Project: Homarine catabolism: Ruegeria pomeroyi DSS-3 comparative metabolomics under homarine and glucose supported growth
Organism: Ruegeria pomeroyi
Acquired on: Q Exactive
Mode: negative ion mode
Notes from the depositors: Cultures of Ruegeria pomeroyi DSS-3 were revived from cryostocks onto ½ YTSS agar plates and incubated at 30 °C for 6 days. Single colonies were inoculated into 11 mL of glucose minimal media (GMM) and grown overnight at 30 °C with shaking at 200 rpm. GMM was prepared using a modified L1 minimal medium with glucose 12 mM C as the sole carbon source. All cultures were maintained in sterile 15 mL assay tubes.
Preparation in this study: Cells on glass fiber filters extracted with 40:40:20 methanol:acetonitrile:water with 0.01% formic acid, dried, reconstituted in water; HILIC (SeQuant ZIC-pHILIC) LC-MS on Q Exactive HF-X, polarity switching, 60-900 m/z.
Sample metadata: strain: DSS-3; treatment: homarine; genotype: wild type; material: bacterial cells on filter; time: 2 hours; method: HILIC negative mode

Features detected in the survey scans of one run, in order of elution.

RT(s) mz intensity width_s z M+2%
1210 147.019 3.8e4 15 - -
1210 196.062 3.6e4 8 - -
1212 157.011 5.0e4 31 - -
1213 165.041 3.7e4 11 - -
1215 94.992 1.8e5 75 - -
1215 183.067 5.9e4 22 - -
1215 228.089 5.6e4 40 - -
1215 147.030 3.8e4 13 - -
1215 197.957 3.8e4 10 - -
1215 228.070 3.7e4 23 - -
1216 214.080 1.2e5 21 - -
1216 156.996 3.9e4 7 - -
1217 135.067 4.7e4 25 - -
1218 82.040 2.9e5 36 - -
1218 111.019 1.7e5 30 - -
1218 116.034 6.3e4 14 - -
1218 61.008 5.9e4 14 - -
1218 84.027 5.3e4 17 - -
1218 135.038 3.4e4 11 - -
1220 61.017 1.8e5 6 - -
1221 61.003 6.5e4 22 - -
1221 158.035 4.0e4 27 - -
1221 243.100 3.5e4 16 - -
1222 174.067 6.9e4 18 - -
1222 168.077 4.1e4 11 - -
1222 155.045 4.0e4 31 - -
1223 194.939 4.5e4 22 - -
1223 149.035 4.1e4 14 - -
1223 142.040 3.9e4 16 - -
1223 262.907 3.9e4 31 - -
1224 203.093 6.2e4 102 - -
1224 146.054 5.5e4 15 - -
1224 107.037 4.8e4 30 - -
1224 176.082 3.6e4 26 - -
1224 77.968 3.6e4 9 - -
1225 169.051 4.4e4 13 - -
1225 207.088 3.7e4 11 - -
1226 80.964 4.0e5 16 - -
1226 141.066 3.7e4 28 - -
1228 173.104 5.2e4 28 - -
1230 61.016 1.7e5 9 - -
1233 204.089 4.6e4 12 - -
1233 61.026 3.7e4 10 - -
1234 214.080 1.1e5 27 - -
1234 194.905 3.5e4 9 - -
1235 183.112 4.3e5 29 - -
1236 61.115 1.6e5 10 - -
1236 158.035 3.6e4 15 - -
1237 96.959 3.6e5 16 - -
1239 86.024 2.9e5 100 - -
1239 129.091 8.6e4 33 - -
1239 171.138 5.9e4 235 - -
1239 123.030 4.1e4 5 - -
1239 176.082 3.8e4 19 - -
1239 137.054 3.7e4 17 - -
1239 156.996 3.5e4 32 - -
1239 211.073 3.5e4 16 - -
1240 138.092 7.5e4 30 - -
1241 172.970 4.2e4 22 - -
1242 205.094 6.1e4 25 - -
1243 159.030 3.9e4 16 - -
1244 110.043 1.0e5 86 - -
1244 61.004 4.6e4 14 - -
1244 162.078 4.6e4 47 - -
1244 203.057 4.2e4 12 - -
1244 153.030 4.2e4 17 - -
1244 158.072 4.1e4 16 - -
1244 194.939 4.1e4 12 - -
1244 183.067 3.6e4 14 - -
1244 152.034 3.5e4 27 - -
1245 98.024 2.6e5 91 - -
1245 61.014 5.8e4 15 - -
1245 199.170 4.7e4 43 - -
1245 165.041 4.1e4 12 - -
1248 116.958 4.5e4 82 - -
1248 142.040 3.8e4 17 - -
1250 117.091 4.1e4 15 - -
1251 200.094 4.6e4 28 - -
1251 199.062 4.4e4 14 - -
1252 135.030 6.7e4 78 - -
1252 180.957 4.1e4 38 - -
1253 248.973 4.8e4 9 - -
1253 176.057 4.1e4 18 - -
1253 115.029 4.0e4 26 - -
1253 129.055 5.4e4 25 - -
1254 284.268 4.8e4 21 - -
1254 147.030 4.8e4 27 - -
1254 167.057 3.7e4 9 - -
1255 61.017 1.3e5 20 - -
1256 262.908 4.5e4 15 - -
1257 196.062 4.6e4 26 - -
1257 118.004 3.5e4 10 - -
1259 61.003 1.5e5 5 - -
1260 61.009 9.6e4 12 - -
1260 165.077 8.8e4 51 - -
1260 141.030 5.5e4 52 - -
1260 276.932 4.3e4 18 - -
1260 168.077 3.5e4 7 - -
1261 100.984 2.1e5 424 - -
1261 210.059 1.1e5 24 - -
1261 177.041 4.9e4 4 - -
1262 112.984 3.7e5 49 - -
1262 93.019 4.9e4 14 - -
1263 232.924 4.6e4 9 - -
1263 204.913 4.5e4 15 - -
1263 103.039 3.9e4 22 - -
1264 96.959 3.5e5 146 - -
1264 61.001 2.8e5 42 - -
1264 61.026 5.9e4 40 - -
1264 140.965 4.7e4 11 - -
1265 123.019 9.5e4 34 - -
1265 82.048 4.3e4 9 - -
1266 214.080 1.3e5 80 - -
1266 226.820 5.3e4 118 - -
1266 156.041 4.0e4 19 - -
1266 248.973 4.0e4 10 - -
1267 74.993 9.1e4 87 - -
1267 149.054 4.3e4 40 - -
1267 108.044 3.6e4 6 - -
1267 199.062 3.5e4 14 - -
1267 82.960 3.5e4 14 - -
1268 228.070 4.0e4 42 - -
1269 115.075 2.2e5 186 - -
1269 180.077 4.8e4 6 - -
1269 250.948 4.1e4 5 - -
1270 200.094 5.4e4 79 - -
1270 162.078 5.3e4 45 - -
1270 155.045 5.1e4 29 - -
1270 95.060 4.4e4 37 - -
1270 358.880 3.6e4 11 - -
1270 255.100 3.6e4 14 - -
1271 98.024 2.4e5 23 - -
1271 61.016 2.0e5 5 - -
1271 111.055 1.6e5 12 - -
1271 220.936 4.5e4 35 - -
1272 86.024 3.2e5 29 - -
1272 74.024 1.9e5 129 - -
1272 76.987 1.2e5 23 - -
1272 112.014 5.8e4 44 - -
1272 146.054 5.2e4 42 - -
1272 99.055 4.5e4 11 - -
1272 97.003 4.3e4 23 - -
1272 85.003 4.1e4 16 - -
1272 204.913 4.1e4 13 - -
1272 127.014 3.6e4 14 - -
1272 94.040 3.6e4 20 - -
1272 165.019 3.5e4 13 - -
1273 116.958 4.8e4 93 - -
1273 165.041 4.2e4 33 - -
1274 77.968 3.7e4 8 - -
1274 167.057 3.7e4 6 - -
1274 225.089 5.2e4 35 - -
1274 158.035 4.5e4 8 - -
1275 115.050 3.8e4 29 - -
1276 214.081 1.2e5 11 - -
1276 61.027 4.2e4 7 - -
1276 328.925 3.5e4 8 - -
1278 112.003 3.4e4 9 - -
1279 158.046 4.8e4 20 - -
1280 159.030 4.1e4 22 - -
1280 182.056 3.4e4 20 - -
1281 183.067 5.9e4 38 - -
1281 157.908 5.6e4 31 - -
1281 141.066 4.1e4 22 - -
1281 156.996 3.4e4 29 - -
1282 147.030 6.7e4 6 - -
1282 176.046 6.6e4 29 - -
1282 204.089 5.5e4 43 - -
1282 79.029 4.3e4 13 - -
1282 174.078 4.0e4 53 - -
1282 158.035 3.8e4 25 - -
1283 200.057 4.7e4 24 - -
1283 168.041 4.6e4 50 - -
1283 180.958 3.7e4 13 - -
1284 156.907 1.7e5 46 - -
1284 213.074 1.3e5 6 - -
1284 61.036 9.5e4 16 - -
1284 61.009 6.3e4 31 - -
1284 177.041 5.4e4 38 - -
1284 117.045 4.9e4 19 - -
1284 168.077 3.7e4 24 - -
1285 117.091 3.8e4 10 - -
1286 61.017 1.5e5 12 - -
1287 158.908 6.6e4 30 - -
1287 149.035 4.5e4 50 - -
1287 95.060 3.5e4 25 - -
1288 135.019 5.7e4 16 - -
1288 94.040 4.7e4 16 - -
1288 230.104 3.5e4 11 - -
1289 105.045 3.2e5 106 - -
1289 99.019 2.0e5 82 - -
1289 164.065 3.9e4 13 - -
1289 280.904 3.9e4 9 - -
1289 182.056 3.8e4 5 - -
1289 199.062 3.6e4 11 - -
1290 160.909 7.4e4 43 - -
1290 225.089 4.7e4 13 - -
1292 61.027 5.4e4 7 - -
1292 232.924 3.9e4 13 - -
1293 158.072 5.0e4 28 - -
